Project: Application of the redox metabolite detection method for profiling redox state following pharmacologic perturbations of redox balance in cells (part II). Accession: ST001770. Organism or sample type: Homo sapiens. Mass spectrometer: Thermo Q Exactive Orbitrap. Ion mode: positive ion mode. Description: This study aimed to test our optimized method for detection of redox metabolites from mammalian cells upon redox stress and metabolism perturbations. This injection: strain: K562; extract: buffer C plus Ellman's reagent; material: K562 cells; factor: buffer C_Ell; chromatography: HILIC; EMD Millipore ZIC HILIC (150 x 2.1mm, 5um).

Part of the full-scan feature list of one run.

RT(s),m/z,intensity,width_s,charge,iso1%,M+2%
648,747.908,2.3e5,26,-,-,-
648,854.122,2.2e5,13,-,-,-
648,226.128,2.1e5,15,-,-,-
648,277.055,1.8e5,11,-,-,-
648,127.039,1.7e5,17,-,-,-
648,839.877,1.5e5,15,-,-,-
648,132.102,1.4e5,169,-,-,-
648,790.008,1.1e5,9,-,-,-
648,81.033,1.1e5,11,-,-,-
648,215.094,1.1e5,30,-,-,-
648,537.166,8.8e4,235,-,-,-
648,214.047,8.5e4,17,-,-,-
648,157.133,8.3e4,26,-,-,-
648,788.613,7.2e4,46,-,-,-
648,136.931,7.0e4,17,-,-,-
648,282.221,6.3e4,11,-,-,-
650,447.067,5.0e5,13,-,-,-
650,508.033,5.0e5,15,-,-,-
650,184.065,4.8e5,35,-,-,-
650,741.903,3.9e5,19,-,-,-
650,137.065,3.8e5,13,-,-,-
650,396.091,3.0e5,9,-,-,-
650,324.058,2.2e5,15,-,-,-
650,225.016,2.2e5,13,-,-,-
650,772.485,2.1e5,9,-,-,-
650,228.232,1.9e5,526,-,-,-
650,244.066,1.8e5,11,-,-,-
650,368.063,1.8e5,22,-,-,-
650,950.931,1.7e5,6,-,-,-
650,768.031,1.6e5,11,-,-,-
650,86.060,1.5e5,30,-,-,-
650,313.175,1.5e5,167,-,-,-
650,177.958,1.4e5,30,-,-,-
650,213.094,1.4e5,11,-,-,-
650,783.475,1.3e5,11,-,-,-
650,136.058,1.3e5,11,-,-,-
650,719.089,1.3e5,9,-,-,-
650,298.096,1.3e5,39,-,-,-
650,808.010,1.1e5,9,-,-,-
650,308.090,1.1e5,12,-,-,-
650,248.031,1.1e5,11,-,-,-
650,295.149,1.0e5,11,-,-,-
650,691.067,9.8e4,15,-,-,-
650,525.029,9.3e4,13,-,-,-
650,301.070,9.2e4,9,-,-,-
650,823.988,9.0e4,13,-,-,-
650,150.055,8.9e4,17,-,-,-
650,148.080,8.8e4,9,-,-,-
650,219.017,8.3e4,9,-,-,-
650,112.050,7.9e4,11,-,-,-
650,374.155,7.9e4,17,-,-,-
652,260.044,2.8e5,15,-,-,-
652,726.012,2.3e5,13,-,-,-
652,553.060,2.0e5,22,-,-,-
652,219.005,1.9e5,13,-,-,-
652,259.092,1.9e5,13,-,-,-
652,346.124,1.8e5,26,-,-,-
652,629.947,1.6e5,19,-,-,-
652,560.924,1.6e5,15,-,-,-
652,237.016,1.5e5,11,-,-,-
652,421.335,1.3e5,235,-,-,-
652,137.059,1.2e5,15,-,-,-
652,119.035,1.1e5,17,-,-,-
652,567.969,1.0e5,17,-,-,-
652,935.029,7.6e4,15,-,-,-
652,172.170,6.4e4,122,-,-,-
652,129.066,6.1e4,24,-,-,-
654,273.036,1.0e6,17,1,10,-
654,508.018,5.0e5,11,-,-,-
654,546.999,3.2e5,19,1,40,-
654,628.950,2.3e5,22,-,-,-
654,643.926,2.2e5,24,-,-,-
654,97.991,2.1e5,26,-,-,-
654,586.975,2.1e5,17,-,-,-
654,322.113,1.7e5,17,-,-,-
654,551.952,7.8e4,19,-,-,-
654,474.182,7.2e4,13,-,-,-
654,126.999,7.0e4,13,-,-,-
654,367.005,6.8e4,96,-,-,-
657,205.082,5.2e5,17,-,-,-
657,545.949,4.5e5,15,-,-,-
657,336.104,2.0e5,19,-,-,-
657,313.029,1.7e5,22,-,-,-
657,158.096,1.1e5,237,-,-,-
657,291.047,1.0e5,13,-,-,-
657,276.155,8.9e4,9,-,-,-
657,203.006,7.5e4,19,-,-,-
657,463.097,7.3e4,11,-,-,-
657,167.106,5.7e4,13,-,-,-
659,184.083,3.1e5,28,-,-,-
659,398.169,1.8e5,30,-,-,-
659,100.112,1.0e5,176,-,-,-
659,176.961,9.8e4,26,-,-,-
659,281.099,9.6e4,24,-,-,-
659,139.018,7.9e4,13,-,-,-
659,160.043,7.2e4,13,-,-,-
659,238.180,6.9e4,76,-,-,-
659,285.183,6.0e4,9,-,-,-
661,228.195,1.8e5,241,-,-,-
661,462.146,1.2e5,198,-,-,-
661,431.384,9.8e4,107,-,-,-
661,266.088,9.3e4,39,-,-,-
661,187.071,6.3e4,13,-,-,-
661,684.200,5.4e4,26,-,-,-
661,184.139,5.1e4,13,-,-,-
661,762.589,5.0e4,13,-,-,-
663,912.004,3.8e5,15,-,-,-
663,298.114,2.2e5,13,-,-,-
663,551.967,1.0e5,20,-,-,-
663,274.971,1.0e5,13,-,-,-
663,426.090,8.6e4,11,-,-,-
663,358.233,8.5e4,107,-,-,-
663,158.027,8.1e4,9,-,-,-
663,248.076,7.6e4,26,-,-,-
663,753.969,5.9e4,11,-,-,-
663,169.122,5.7e4,11,-,-,-
663,195.088,5.4e4,13,-,-,-
663,314.146,5.0e4,13,-,-,-
665,176.037,5.8e5,13,-,-,-
665,529.987,4.7e5,24,-,-,-
665,567.062,4.6e5,13,-,-,-
665,809.010,3.7e5,11,1,28,-
665,226.055,3.4e5,17,-,-,-
665,274.014,1.9e5,13,-,-,-
665,97.029,1.8e5,20,-,-,-
665,502.986,1.8e5,9,-,-,-
665,146.980,1.6e5,161,-,-,-
665,254.087,1.5e5,15,-,-,-
665,134.117,1.2e5,24,-,-,-
665,612.119,1.1e5,13,-,-,-
665,307.032,8.6e4,9,-,-,-
665,74.060,6.4e4,57,-,-,-
665,737.993,6.4e4,11,-,-,-
665,253.102,5.7e4,15,-,-,-
665,177.113,5.6e4,15,-,-,-
665,383.217,5.0e4,9,-,-,-
667,611.025,3.2e5,13,-,-,-
667,426.991,2.4e5,17,-,-,-
667,383.399,1.9e5,152,-,-,-
667,212.084,1.4e5,33,-,-,-
667,292.982,1.2e5,13,-,-,-
667,319.113,9.9e4,13,-,-,-
667,151.096,9.7e4,187,-,-,-
667,304.050,8.5e4,20,-,-,-
667,360.150,7.7e4,9,-,-,-
667,319.161,6.8e4,11,-,-,-
667,154.086,6.1e4,24,-,-,-
667,265.179,5.8e4,11,-,-,-
667,364.171,5.7e4,11,-,-,-
667,313.066,5.2e4,9,-,-,-
670,191.066,7.4e5,15,-,-,-
670,538.083,2.3e5,15,-,-,-
670,282.097,1.6e5,11,-,-,-
670,313.111,9.5e4,11,-,-,-
670,366.115,8.7e4,15,-,-,-
670,133.061,6.4e4,28,-,-,-
670,250.188,5.7e4,17,-,-,-
670,173.056,5.7e4,11,-,-,-
672,303.047,8.7e5,20,-,-,-
672,300.107,6.7e5,13,1,16,-
672,343.039,2.3e5,17,-,-,-
672,231.011,2.3e5,39,-,-,-
672,372.544,1.8e5,13,-,-,-
672,364.065,1.6e5,15,-,-,-
672,321.057,1.0e5,11,-,-,-
672,159.149,8.3e4,157,-,-,-
672,213.048,5.7e4,9,-,-,-
674,744.082,3.5e5,17,1,29,-
674,184.081,1.5e5,15,-,-,-
674,665.038,1.1e5,13,-,-,-
674,172.060,1.0e5,11,-,-,-
674,252.992,9.8e4,11,-,-,-
674,334.124,7.8e4,13,-,-,-
674,950.820,7.4e4,13,-,-,-
674,278.202,6.8e4,30,-,-,-
674,189.179,6.4e4,57,-,-,-
674,130.086,6.3e4,15,-,-,-
674,198.128,5.7e4,70,-,-,-
676,768.031,1.1e5,13,-,-,-
676,610.183,7.7e4,161,-,-,-
676,532.384,6.3e4,20,-,-,-
676,158.081,4.9e4,15,-,-,-
676,142.123,4.8e4,26,-,-,-
678,177.050,9.6e5,13,-,-,-
678,261.036,9.5e5,13,-,-,-
678,278.063,4.8e5,13,-,-,-
678,199.032,3.9e5,11,-,-,-
678,134.045,3.8e5,13,-,-,-
678,408.161,3.6e5,13,1,20,-
678,521.066,2.8e5,11,-,-,-
678,378.186,2.2e5,11,-,-,-
678,222.108,1.9e5,13,-,-,-
678,298.052,1.7e5,13,-,-,-
678,233.124,1.6e5,20,-,-,-
678,159.040,1.5e5,11,-,-,-
678,428.275,1.5e5,102,-,-,-
678,158.045,1.3e5,15,-,-,-
678,706.224,1.2e5,11,-,-,-
678,437.079,1.2e5,9,-,-,-
678,790.012,1.1e5,13,-,-,-
678,488.164,1.1e5,9,-,-,-
678,950.931,9.2e4,11,-,-,-
678,125.071,9.1e4,181,-,-,-
678,88.039,8.0e4,13,-,-,-
678,374.062,7.5e4,98,-,-,-
678,269.076,7.2e4,11,-,-,-
678,305.079,6.9e4,9,-,-,-
678,427.064,6.8e4,9,-,-,-
678,109.028,6.4e4,11,-,-,-
678,364.099,6.2e4,9,-,-,-
678,160.043,6.1e4,15,-,-,-
678,193.133,5.9e4,17,-,-,-
678,332.330,5.3e4,13,-,-,-
680,243.026,9.6e5,13,1,7,-
680,207.005,6.6e5,13,-,-,-
680,631.170,6.2e5,9,1,28,-
680,188.176,6.1e5,72,-,-,-
680,287.087,3.1e5,13,-,-,-
680,343.053,3.0e5,13,-,-,-
680,587.109,2.2e5,11,-,-,-
680,543.049,2.1e5,11,-,-,-
680,333.058,2.1e5,22,-,-,-
680,362.119,2.0e5,13,-,-,-
680,431.102,1.8e5,13,-,-,-
680,402.977,1.7e5,13,-,-,-
680,366.069,1.2e5,17,-,-,-
680,471.059,1.0e5,17,-,-,-
680,538.165,9.2e4,20,-,-,-
680,483.014,8.9e4,13,-,-,-
680,475.203,8.1e4,11,-,-,-
680,174.992,7.7e4,176,-,-,-
680,400.243,7.6e4,102,-,-,-
680,397.096,7.2e4,9,-,-,-
680,90.091,6.8e4,9,-,-,-
680,391.182,6.5e4,13,-,-,-
680,169.122,6.3e4,96,-,-,-
680,399.346,5.1e4,39,-,-,-
680,221.149,4.9e4,9,-,-,-
683,484.276,8.9e5,17,1,23,-
683,370.073,3.3e5,13,-,-,-
683,183.078,1.1e5,515,-,-,-
683,260.052,8.9e4,11,-,-,-
683,372.065,8.3e4,100,-,-,-
683,261.242,5.9e4,26,-,-,-
683,227.175,5.1e4,13,-,-,-
685,187.000,8.4e5,17,-,-,-
685,140.995,3.4e5,20,-,-,-
685,243.073,1.7e5,28,-,-,-
685,204.147,9.2e4,17,-,-,-
685,373.050,8.6e4,26,-,-,-
685,351.068,6.7e4,20,-,-,-
689,746.098,9.2e5,17,1,30,7
689,442.146,5.9e5,15,1,21,-
689,208.982,3.8e5,22,-,-,-
689,404.025,2.2e5,22,-,-,-
689,290.145,2.2e5,15,-,-,-
689,618.198,2.1e5,44,-,-,-
689,230.964,1.9e5,20,-,-,-
689,768.079,1.6e5,17,-,-,-
689,295.093,1.5e5,13,-,-,-
689,263.087,1.2e5,24,-,-,-
689,373.552,9.9e4,15,-,-,-
689,252.992,9.8e4,17,-,-,-
689,336.139,9.4e4,11,-,-,-
689,291.082,9.1e4,11,-,-,-
689,450.018,7.5e4,54,-,-,-
689,147.113,6.7e4,9,-,-,-
689,204.027,6.7e4,15,-,-,-
689,464.373,6.6e4,100,-,-,-
689,649.928,6.1e4,9,-,-,-
689,426.007,5.8e4,15,-,-,-
689,86.096,5.5e4,33,-,-,-
689,276.155,5.4e4,11,-,-,-
689,368.063,5.4e4,17,-,-,-
689,328.941,5.4e4,13,-,-,-
689,266.088,4.9e4,17,-,-,-
691,304.161,2.9e5,13,-,-,-
691,617.822,2.4e5,41,-,-,-
691,464.128,1.3e5,15,-,-,-
691,374.155,6.2e4,11,-,-,-
691,72.081,5.7e4,44,-,-,-
691,240.925,5.3e4,20,-,-,-
691,372.951,5.1e4,20,-,-,-
694,181.008,1.1e5,22,-,-,-
694,350.922,6.3e4,15,-,-,-
696,645.130,4.4e5,15,1,23,16
696,667.113,8.1e4,15,-,-,-
696,360.139,5.8e4,13,-,-,-
696,265.055,5.6e4,17,-,-,-
696,123.117,5.5e4,118,-,-,-
698,142.948,5.1e5,28,-,-,-
698,617.948,3.3e5,35,-,-,-
698,262.906,2.3e5,22,-,-,-
698,323.069,2.1e5,15,-,-,-
698,467.996,2.1e5,20,-,-,-
698,192.050,1.7e5,15,-,-,-
698,218.984,9.9e4,33,-,-,-
698,262.139,7.9e4,22,-,-,-
698,382.865,7.4e4,20,-,-,-
698,380.857,6.0e4,17,-,-,-
700,340.080,1.9e5,13,-,-,-
700,206.055,1.4e5,48,-,-,-
700,164.930,1.1e5,24,-,-,-
700,489.965,6.1e4,13,-,-,-
700,371.265,5.6e4,15,-,-,-
702,203.006,7.9e4,26,-,-,-
705,234.077,3.0e5,39,-,-,-
705,201.984,1.7e5,15,-,-,-
707,205.154,8.0e5,17,1,9,-
707,168.990,4.5e5,11,-,-,-
707,238.038,2.9e5,13,-,-,-
707,618.073,2.6e5,39,-,-,-
707,150.979,2.4e5,11,-,-,-
707,212.953,2.0e5,11,-,-,-
707,190.971,1.8e5,13,-,-,-
707,158.165,1.6e5,17,-,-,-
707,706.082,1.5e5,31,-,-,-
707,309.165,1.4e5,15,-,-,-
707,618.323,1.4e5,44,-,-,-
707,146.165,9.6e4,20,-,-,-
707,175.119,8.7e4,28,-,-,-
707,749.081,8.1e4,11,-,-,-
707,184.082,6.3e4,11,-,-,-
707,219.195,6.1e4,15,-,-,-
707,149.117,5.6e4,39,-,-,-
707,434.334,5.6e4,50,-,-,-
707,173.103,5.2e4,9,-,-,-
707,332.331,4.9e4,31,-,-,-
709,454.097,4.6e5,13,1,17,-
709,657.123,2.5e5,11,1,25,-
709,164.128,2.3e5,24,-,-,-
709,619.166,1.6e5,13,-,-,-
709,705.939,1.5e5,11,-,-,-
709,706.225,1.3e5,37,-,-,-
709,617.697,1.1e5,20,-,-,-
709,669.078,1.1e5,13,-,-,-
709,476.079,1.0e5,11,-,-,-
709,484.116,9.5e4,13,-,-,-
709,651.106,8.6e4,11,-,-,-
709,618.449,6.4e4,17,-,-,-
709,210.196,6.2e4,48,-,-,-
709,177.113,6.1e4,55,-,-,-
709,265.179,6.0e4,140,-,-,-
709,172.097,5.3e4,17,-,-,-
711,277.103,1.0e6,13,1,13,-
711,590.089,2.6e5,15,1,17,-
711,308.081,1.7e5,13,-,-,-
711,147.113,1.6e5,15,-,-,-
711,257.153,1.0e5,72,-,-,-
711,234.061,9.4e4,24,-,-,-
711,304.248,9.0e4,224,-,-,-
711,250.188,6.8e4,102,-,-,-
711,612.071,6.7e4,11,-,-,-
711,129.102,6.0e4,13,-,-,-
711,298.187,5.4e4,13,-,-,-
711,248.076,5.2e4,9,-,-,-
711,332.999,4.9e4,22,-,-,-
713,259.092,2.3e5,15,-,-,-
713,220.133,7.3e4,96,-,-,-
713,308.090,7.0e4,19,-,-,-
715,319.077,3.7e5,13,-,-,-
715,322.077,1.7e5,11,-,-,-
715,626.903,1.2e5,22,-,-,-
715,212.106,1.1e5,20,-,-,-
715,139.018,8.0e4,52,-,-,-
715,184.082,8.0e4,13,-,-,-
715,702.898,7.6e4,13,-,-,-
715,104.107,6.6e4,26,-,-,-
715,291.640,5.6e4,11,-,-,-
715,131.162,5.5e4,37,-,-,-
718,547.972,6.8e5,17,1,25,17
718,284.196,6.6e5,105,1,16,-
718,444.031,5.2e5,41,-,-,-
718,524.956,3.4e5,17,1,20,-
718,604.922,3.0e5,17,1,24,17
718,262.050,2.9e5,31,-,-,-
718,184.065,1.2e5,22,-,-,-
718,540.933,1.1e5,20,-,-,-
718,528.924,1.1e5,11,-,-,-
718,499.002,8.6e4,17,-,-,-
718,448.363,8.3e4,109,-,-,-
718,642.880,7.0e4,11,-,-,-
718,985.968,6.7e4,9,-,-,-
718,544.905,6.5e4,11,-,-,-
718,285.183,6.4e4,28,-,-,-
718,724.876,6.2e4,15,-,-,-
718,195.088,5.7e4,44,-,-,-
718,138.055,4.8e4,9,-,-,-
720,245.076,1.0e6,15,1,11,-
720,523.972,3.4e5,22,1,17,-
720,563.949,3.3e5,20,1,16,-
720,968.943,2.0e5,15,-,-,-
720,522.921,1.8e5,20,-,-,-
720,620.898,1.7e5,20,-,-,-
720,990.919,1.4e5,15,-,-,-
720,97.029,1.2e5,17,-,-,-
720,184.066,1.1e5,11,-,-,-
720,97.027,9.5e4,17,-,-,-
720,285.069,8.9e4,15,-,-,-
720,474.991,6.4e4,13,-,-,-
